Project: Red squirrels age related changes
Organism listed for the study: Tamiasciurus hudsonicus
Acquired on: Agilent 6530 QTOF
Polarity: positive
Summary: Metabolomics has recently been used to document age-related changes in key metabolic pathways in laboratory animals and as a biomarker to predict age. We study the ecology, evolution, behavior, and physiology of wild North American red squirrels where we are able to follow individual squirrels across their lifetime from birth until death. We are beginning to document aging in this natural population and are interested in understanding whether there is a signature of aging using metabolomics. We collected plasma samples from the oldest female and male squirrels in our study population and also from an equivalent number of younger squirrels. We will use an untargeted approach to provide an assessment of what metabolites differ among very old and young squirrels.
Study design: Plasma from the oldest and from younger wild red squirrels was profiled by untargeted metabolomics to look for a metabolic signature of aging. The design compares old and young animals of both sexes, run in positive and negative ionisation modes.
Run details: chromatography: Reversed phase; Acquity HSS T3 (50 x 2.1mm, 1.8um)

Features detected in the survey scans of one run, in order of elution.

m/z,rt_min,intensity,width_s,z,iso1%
551.504,26.50,6.0e3,7,1,39
877.676,26.50,4.0e3,3,-,-
909.568,26.51,5.2e3,8,-,-
872.618,26.52,3.6e3,7,-,-
879.734,26.55,4.6e3,5,-,-
823.659,26.55,4.1e3,10,-,-
904.741,26.55,3.4e3,6,-,-
642.574,26.55,3.3e3,4,1,49
790.660,26.56,3.7e3,4,-,-
780.585,26.57,3.8e3,6,1,65
819.656,26.58,3.7e3,7,1,62
812.637,26.59,3.1e3,8,-,-
820.148,26.60,3.2e3,8,2,73
435.306,26.62,1.4e4,7,2,56
832.654,26.62,1.2e4,6,2,103
841.642,26.62,4.3e3,7,2,87
431.805,26.62,3.6e3,8,2,83
436.306,26.63,7.8e3,7,2,48
434.306,26.63,3.8e3,8,2,60
897.640,26.64,5.0e3,5,-,-
887.606,26.64,3.2e3,9,-,-
851.652,26.65,3.2e3,6,-,-
908.609,26.66,1.5e4,9,1,81
954.611,26.66,3.1e3,9,-,-
898.626,26.66,3.6e3,8,-,-
870.637,26.69,5.4e3,6,-,-
849.663,26.69,3.3e3,5,1,78
413.285,26.70,3.2e3,3,-,-
672.581,26.71,3.4e3,6,-,-
924.799,26.71,4.5e3,5,-,-
917.727,26.71,4.4e3,5,1,66
925.787,26.71,3.7e3,6,1,55
941.728,26.71,3.6e3,6,1,66
721.579,26.71,3.1e3,6,-,-
809.864,26.72,4.8e3,13,-,-
929.761,26.73,1.4e4,6,-,-
820.669,26.73,8.8e3,5,1,54
671.578,26.73,8.0e3,6,-,-
895.731,26.73,7.4e3,5,-,-
695.578,26.73,6.2e3,6,1,59
848.656,26.73,5.2e3,8,-,-
931.776,26.73,4.9e3,4,1,45
899.719,26.73,4.4e3,4,-,-
906.759,26.73,3.7e3,6,-,-
922.766,26.73,3.7e3,6,1,87
370.356,26.73,3.2e3,6,-,-
919.741,26.74,2.1e4,6,-,-
882.764,26.74,1.4e4,5,1,40
668.598,26.74,1.2e4,4,-,-
927.746,26.74,1.2e4,6,1,65
896.764,26.74,1.0e4,5,-,-
909.776,26.74,7.6e3,5,-,-
865.727,26.74,4.1e3,4,-,-
646.615,26.74,3.7e3,4,1,52
697.591,26.74,3.3e3,6,1,44
668.768,26.75,1.3e4,5,-,-
928.009,26.75,1.1e4,10,1,73
787.883,26.75,1.1e4,7,1,57
894.980,26.75,5.1e3,7,-,-
891.995,26.75,4.4e3,24,-,-
98.957,26.75,3.1e3,24,-,-
930.025,26.76,1.4e4,24,-,-
895.986,26.76,7.0e3,7,-,-
646.778,26.76,4.3e3,5,1,49
907.019,26.76,4.3e3,10,-,-
313.327,26.77,5.3e3,4,1,23
339.351,26.77,4.3e3,7,1,30
796.866,26.77,3.4e3,10,-,-
800.877,26.77,3.1e3,7,-,-
612.710,26.78,1.9e4,7,1,44
640.752,26.78,1.1e4,7,1,46
317.297,26.78,7.8e3,7,2,41
675.647,26.78,4.8e3,5,1,54
626.731,26.78,4.3e3,7,-,-
690.634,26.78,4.2e3,5,1,54
633.649,26.78,3.5e3,7,1,52
877.993,26.79,5.9e3,20,-,-
905.018,26.79,5.5e3,15,-,-
142.995,26.79,5.2e3,24,-,-
667.703,26.79,4.2e3,15,-,-
679.664,26.79,3.3e3,7,1,52
899.979,26.80,5.0e3,25,1,70
874.929,26.80,4.6e3,5,-,-
866.963,26.80,3.2e3,11,-,-
816.888,26.81,8.4e3,5,1,52
879.991,26.81,6.7e3,22,1,59
795.865,26.81,6.2e3,10,-,-
669.736,26.81,4.9e3,19,-,-
941.997,26.81,3.7e3,24,-,-
909.825,26.81,3.6e3,5,-,-
824.885,26.81,2.2e4,7,1,52
893.976,26.81,8.5e3,8,-,-
931.039,26.81,8.1e3,14,1,63
899.015,26.81,3.7e3,7,-,-
145.960,26.82,1.6e4,24,-,-
897.012,26.82,9.7e3,12,-,-
923.024,26.82,4.0e3,27,-,-
846.875,26.84,1.1e4,7,1,56
101.961,26.85,6.0e3,24,-,-
816.905,26.88,6.6e3,7,-,-
908.869,26.89,1.0e4,7,-,-
895.965,26.89,5.2e3,4,-,-
435.398,26.89,5.1e3,7,2,52
426.409,26.91,1.5e4,9,2,57
823.895,26.91,6.1e3,8,-,-
721.767,26.91,4.1e3,15,1,57
141.964,26.93,1.2e4,24,-,-
894.958,26.93,4.7e3,6,-,-
167.022,26.94,6.0e3,24,-,-
893.977,26.95,7.7e3,10,-,-
169.996,26.95,6.3e3,24,-,-
899.002,26.95,3.6e3,4,-,-
174.970,26.96,7.3e3,24,-,-
182.985,26.96,6.2e3,24,-,-
895.987,26.96,5.7e3,11,-,-
921.005,26.96,1.7e4,24,-,-
925.058,26.96,5.4e3,24,-,-
917.990,26.97,5.8e3,22,1,73
894.980,26.98,5.0e3,11,-,-
413.355,26.98,3.8e3,20,-,-
883.010,26.99,1.9e4,22,-,-
99.965,26.99,1.4e4,24,-,-
671.749,27.00,1.2e4,14,1,44
897.015,27.00,8.0e3,11,1,86
872.902,27.00,8.0e3,9,-,-
839.931,27.00,5.4e3,9,1,52
944.019,27.00,3.5e3,24,1,63
695.757,27.01,7.7e3,24,1,53
931.051,27.01,7.3e3,11,1,67
173.974,27.01,6.7e3,24,-,-
873.927,27.01,6.6e3,10,-,-
697.772,27.01,4.2e3,24,1,56
74.087,27.01,3.2e3,13,-,-
155.011,27.01,4.0e3,24,-,-
926.050,27.01,3.8e3,15,1,61
186.998,27.02,1.3e4,24,-,-
159.991,27.02,5.7e3,24,-,-
687.749,27.03,7.2e3,24,-,-
956.043,27.03,4.4e3,15,1,74
934.020,27.03,3.5e3,12,-,-
167.079,27.03,3.1e3,7,-,-
369.423,27.04,1.1e4,24,1,34
906.019,27.04,8.0e3,23,-,-
878.987,27.04,3.5e3,24,-,-
866.971,27.05,4.1e3,11,-,-
910.027,27.06,1.2e4,8,1,37
884.013,27.06,7.3e3,23,-,-
922.273,27.06,6.6e3,25,-,-
849.918,27.06,4.9e3,7,-,-
138.976,27.06,4.2e3,24,-,-
789.901,27.06,7.9e3,8,1,56
877.991,27.06,5.9e3,5,-,-
877.028,27.06,4.9e3,6,-,-
875.949,27.06,4.7e3,12,-,-
763.386,27.06,4.0e3,6,1,70
924.022,27.06,3.5e3,24,-,-
827.930,27.07,2.4e4,7,1,52
874.932,27.07,6.6e3,10,-,-
867.979,27.07,5.9e3,14,-,-
743.764,27.07,4.4e3,13,1,58
688.757,27.07,4.2e3,12,-,-
907.022,27.07,4.1e3,10,-,-
638.734,27.08,1.3e4,5,1,45
666.778,27.08,7.9e3,6,-,-
905.033,27.08,7.0e3,10,-,-
339.351,27.08,4.1e3,5,-,-
330.309,27.10,4.8e3,5,2,44
736.776,27.10,3.9e3,11,-,-
868.982,27.10,3.7e3,22,-,-
814.689,27.11,7.8e3,5,-,-
927.753,27.11,5.8e3,19,-,-
874.690,27.11,5.7e3,6,-,-
826.670,27.11,5.6e3,8,-,-
898.764,27.11,3.8e3,3,-,-
803.912,27.11,8.5e3,3,-,-
186.982,27.12,1.4e4,19,-,-
899.734,27.12,3.4e3,9,-,-
725.551,27.12,3.4e3,14,-,-
925.770,27.12,3.3e3,14,-,-
693.546,27.12,3.2e3,6,1,54
182.969,27.14,5.5e3,5,-,-
910.755,27.14,4.9e3,5,-,-
922.744,27.14,3.1e3,2,-,-
835.667,27.15,3.6e3,9,-,-
896.753,27.16,5.8e3,3,-,-
896.615,27.16,5.6e3,2,-,-
900.723,27.16,3.2e3,4,-,-
99.969,27.17,1.3e4,19,-,-
420.320,27.17,1.0e4,10,1,19
923.740,27.17,4.1e3,7,-,-
875.689,27.17,3.4e3,3,-,-
98.962,27.17,3.3e3,19,-,-
174.957,27.19,7.5e3,19,-,-
837.684,27.19,6.8e3,7,1,58
420.821,27.20,5.5e3,9,-,-
138.972,27.20,3.5e3,18,-,-
941.732,27.21,3.2e3,19,-,-
815.702,27.21,1.3e4,9,1,52
142.990,27.21,4.9e3,19,-,-
145.955,27.22,1.5e4,19,-,-
930.798,27.23,5.9e3,13,-,-
159.983,27.24,5.7e3,19,-,-
933.740,27.25,4.6e3,18,-,-
875.708,27.25,3.1e3,12,-,-
741.601,27.26,8.0e3,19,1,54
140.995,27.26,1.1e4,19,-,-
736.589,27.29,4.8e3,19,-,-
656.597,27.29,4.3e3,8,1,48
866.727,27.30,4.5e3,19,-,-
697.592,27.30,4.2e3,19,1,49
898.768,27.30,3.8e3,6,-,-
155.004,27.30,3.8e3,19,-,-
924.015,27.31,3.2e3,4,-,-
882.762,27.31,1.9e4,19,1,39
867.736,27.31,7.2e3,19,-,-
169.984,27.31,6.3e3,19,-,-
176.953,27.31,5.1e3,19,-,-
878.740,27.31,4.2e3,17,-,-
923.759,27.31,3.5e3,11,-,-
865.965,27.32,6.8e3,29,-,-
828.929,27.32,5.0e3,8,-,-
897.999,27.32,4.2e3,36,-,-
873.942,27.32,3.5e3,14,-,-
735.579,27.33,8.6e3,19,-,-
672.580,27.33,7.5e3,17,-,-
695.576,27.33,6.9e3,19,1,54
921.751,27.33,6.0e3,19,-,-
911.742,27.33,3.3e3,19,-,-
167.011,27.34,5.9e3,19,-,-
413.269,27.34,3.9e3,19,-,-
883.008,27.35,1.8e4,40,-,-
671.748,27.35,1.6e4,26,-,-
695.756,27.35,6.3e3,34,-,-
868.982,27.35,4.3e3,53,-,-
934.007,27.35,4.3e3,18,1,60
866.966,27.35,4.1e3,29,-,-
901.988,27.36,1.9e4,16,-,-
930.025,27.36,8.5e3,9,-,-
878.963,27.36,6.6e3,4,-,-
736.784,27.36,4.8e3,7,-,-
909.768,27.37,1.3e4,19,-,-
895.735,27.37,6.4e3,19,-,-
101.965,27.37,5.2e3,19,-,-
954.765,27.37,4.7e3,18,-,-
868.741,27.37,4.4e3,19,-,-
734.645,27.37,4.3e3,13,-,-
673.586,27.37,3.1e3,16,-,-
909.550,27.38,3.3e3,13,-,-
899.989,27.39,3.9e3,4,-,-
671.577,27.40,1.5e4,15,-,-
141.960,27.40,1.1e4,19,-,-
173.962,27.40,6.5e3,19,-,-
182.970,27.40,5.4e3,14,-,-
922.759,27.40,4.3e3,9,-,-
205.987,27.40,3.1e3,19,-,-
735.785,27.41,7.4e3,10,-,-
932.056,27.41,4.0e3,52,-,-
903.036,27.42,9.3e3,9,-,-
917.991,27.42,6.7e3,48,1,67
867.980,27.42,6.6e3,47,-,-
898.981,27.42,5.1e3,7,-,-
696.778,27.42,3.3e3,8,-,-
893.976,27.46,5.1e3,37,1,59
834.909,27.47,1.6e4,8,1,57
813.912,27.47,5.8e3,16,1,53
812.918,27.47,5.7e3,6,-,-
182.987,27.47,5.3e3,99,-,-
734.838,27.47,4.4e3,27,-,-
697.774,27.49,3.4e3,27,-,-
631.686,27.51,4.1e3,7,1,48
919.000,27.51,3.6e3,27,-,-
669.724,27.52,7.0e3,15,-,-
367.406,27.52,5.3e3,23,1,39
143.035,27.54,3.2e3,47,-,-
370.426,27.55,8.2e3,27,-,-
573.567,27.56,6.8e3,7,1,43
710.830,27.56,5.3e3,24,-,-
852.922,27.56,6.7e3,13,1,70
670.739,27.56,3.2e3,7,-,-
727.755,27.57,2.4e4,10,1,55
670.731,27.57,3.6e3,14,-,-
622.769,27.59,1.2e4,6,1,43
644.757,27.60,1.5e4,7,1,47
604.749,27.60,7.3e3,7,1,50
413.352,27.63,3.9e3,135,-,-
911.996,27.66,3.4e3,37,-,-
895.984,27.67,1.0e4,36,1,63
953.026,27.67,3.9e3,45,-,-
957.056,27.68,3.2e3,34,-,-
903.047,27.69,8.8e3,19,-,-
876.999,27.69,4.3e3,7,-,-
944.011,27.73,5.7e3,44,-,-
945.030,27.74,3.7e3,120,-,-
917.004,27.74,3.1e3,7,-,-
672.754,27.77,7.9e3,36,-,-
671.766,27.79,2.0e4,8,-,-
648.794,27.80,1.6e4,7,1,48
630.777,27.80,9.0e3,8,1,47
803.918,27.82,3.7e3,4,1,50
954.032,27.83,1.0e4,72,1,65
976.025,27.83,3.3e3,53,-,-
823.904,27.84,4.5e3,38,1,62
803.910,27.84,3.4e3,9,1,55
915.981,27.85,4.9e3,20,-,-
727.756,27.87,1.4e4,9,1,57
900.035,27.87,7.0e3,27,-,-
925.036,27.87,3.1e3,25,-,-
927.073,27.89,5.8e3,97,-,-
743.759,27.91,3.7e3,25,1,57
896.972,27.95,5.6e3,5,-,-
427.417,27.96,1.4e4,10,2,51
910.885,27.97,7.2e3,6,-,-
897.952,27.99,3.5e3,3,-,-
619.682,28.04,1.8e4,7,1,44
916.007,28.04,4.2e3,6,-,-
672.759,28.12,3.9e3,18,-,-
841.947,28.14,4.1e3,13,-,-
670.783,28.15,9.9e3,8,-,-
648.792,28.16,9.4e3,8,1,49
630.777,28.16,4.5e3,8,1,53
878.963,28.17,4.2e3,11,-,-
711.824,28.17,3.3e3,16,-,-
869.971,28.17,3.2e3,67,-,-
689.755,28.18,8.5e3,19,-,-
878.955,28.18,3.8e3,11,-,-
877.953,28.22,4.9e3,10,-,-
710.831,28.22,5.9e3,18,-,-
370.426,28.22,5.9e3,23,1,21
876.940,28.24,6.7e3,10,-,-
367.406,28.24,4.7e3,20,1,33
647.743,28.24,3.4e3,16,-,-
369.423,28.26,2.0e4,23,-,-
701.734,28.27,6.5e3,25,-,-
899.039,28.27,1.2e4,75,1,68
936.014,28.27,3.1e3,21,-,-
928.066,28.28,4.4e3,64,-,-
702.738,28.29,3.5e3,24,-,-
633.668,28.30,7.0e3,8,1,44
606.766,28.36,4.2e3,7,-,-
936.009,28.36,3.2e3,10,-,-
944.021,28.41,5.0e3,31,-,-
647.725,28.42,4.6e3,8,-,-
865.946,28.42,3.1e3,35,-,-
605.701,28.45,4.9e3,10,-,-
886.014,28.45,3.4e3,26,-,-
852.925,28.47,1.4e4,10,1,59
672.773,28.47,3.3e3,5,1,46
637.794,28.48,4.6e3,9,1,33
658.781,28.50,9.5e3,8,1,50
636.791,28.51,9.6e3,9,-,-
618.775,28.51,5.9e3,9,1,50
936.014,28.52,3.3e3,77,-,-
829.945,28.55,1.1e4,10,1,56
127.961,28.55,7.1e3,6,-,-
931.078,28.55,6.2e3,89,-,-
879.965,28.67,2.3e4,13,-,-
915.075,28.70,6.1e3,94,-,-
902.052,28.72,2.3e4,107,-,-
659.695,28.73,4.0e3,11,1,49
735.785,28.75,3.9e3,15,1,57
928.049,28.77,3.8e3,11,-,-
817.937,28.77,3.8e3,13,1,55
745.829,28.78,3.7e3,48,-,-
944.023,28.81,4.1e3,30,-,-
855.976,28.82,8.3e3,60,-,-
602.672,28.82,3.3e3,84,-,-
895.992,28.83,1.6e4,55,1,65
921.012,28.83,3.2e3,8,-,-
143.036,28.83,3.1e3,65,-,-
854.941,28.84,6.6e3,13,-,-
900.031,28.86,4.8e3,17,-,-
601.668,28.87,7.1e3,86,-,-
856.982,28.87,4.7e3,62,-,-
929.087,28.89,1.6e4,92,-,-
916.066,28.92,4.3e3,46,-,-
461.465,28.94,3.5e3,72,-,-
829.944,28.96,8.1e3,12,1,53
931.068,28.97,5.8e3,30,-,-
727.756,29.01,4.6e3,16,-,-
743.759,29.04,5.3e3,9,1,47
931.066,29.07,5.3e3,7,-,-
916.050,29.14,3.9e3,9,-,-
944.026,29.15,3.5e3,5,-,-
735.782,29.19,3.1e3,11,1,57
916.040,29.22,3.5e3,22,-,-
945.027,29.34,3.3e3,11,-,-
613.614,29.37,3.8e3,9,-,-
182.988,29.39,5.0e3,49,-,-
685.723,29.43,3.1e3,12,-,-
704.754,29.48,3.5e3,11,1,35
703.749,29.52,6.9e3,11,-,-
632.793,29.57,1.9e4,10,1,49
674.794,29.58,7.1e3,10,1,20
674.777,29.67,4.0e3,2,-,-
875.019,29.78,3.5e3,4,-,-
819.889,29.80,3.2e3,22,-,-
875.994,29.86,3.2e3,18,-,-
